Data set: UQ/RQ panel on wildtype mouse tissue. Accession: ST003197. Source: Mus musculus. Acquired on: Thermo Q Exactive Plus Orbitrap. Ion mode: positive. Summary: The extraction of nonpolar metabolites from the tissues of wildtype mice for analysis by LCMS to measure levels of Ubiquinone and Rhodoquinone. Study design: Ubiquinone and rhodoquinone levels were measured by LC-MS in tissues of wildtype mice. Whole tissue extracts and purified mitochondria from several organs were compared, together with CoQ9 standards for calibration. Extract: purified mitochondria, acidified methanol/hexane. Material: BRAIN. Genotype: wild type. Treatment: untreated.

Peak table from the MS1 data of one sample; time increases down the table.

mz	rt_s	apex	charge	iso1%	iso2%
658.234	48	2.3e4	-	-	-
796.602	48	1.1e5	-	-	-
848.632	48	4.2e4	-	-	-
799.678	48	4.2e4	-	-	-
792.898	48	3.3e4	-	-	-
749.626	48	2.5e4	-	-	-
762.218	48	2.2e4	-	-	-
800.626	49	3.7e4	-	-	-
733.562	49	3.2e4	-	-	-
792.347	49	3.0e4	-	-	-
878.569	49	2.5e4	-	-	-
831.696	49	2.4e4	-	-	-
615.281	49	2.3e4	-	-	-
914.571	49	3.5e4	-	-	-
628.220	49	2.9e4	-	-	-
704.528	49	2.4e4	-	-	-
822.636	49	4.9e4	1	31	-
858.732	49	3.4e4	-	-	-
630.241	49	3.0e4	1	38	-
614.274	49	6.2e4	-	-	-
626.231	49	5.7e4	-	-	-
891.599	49	2.8e4	-	-	-
630.233	49	2.6e4	-	-	-
600.292	49	9.2e4	1	50	11
624.213	49	4.9e4	-	-	-
931.610	49	3.3e4	-	-	-
773.607	49	2.8e4	-	-	-
625.233	49	4.6e4	-	-	-
642.192	49	3.2e4	-	-	-
883.519	49	2.8e4	-	-	-
839.563	50	5.2e4	-	-	-
660.488	50	2.7e4	-	-	-
985.628	50	5.3e4	1	51	-
799.661	50	2.8e4	-	-	-
733.556	50	2.4e4	-	-	-
828.563	50	3.1e4	-	-	-
885.564	51	4.3e4	-	-	-
884.579	51	2.7e4	-	-	-
885.576	51	4.1e4	-	-	-
616.464	51	3.2e4	1	38	-
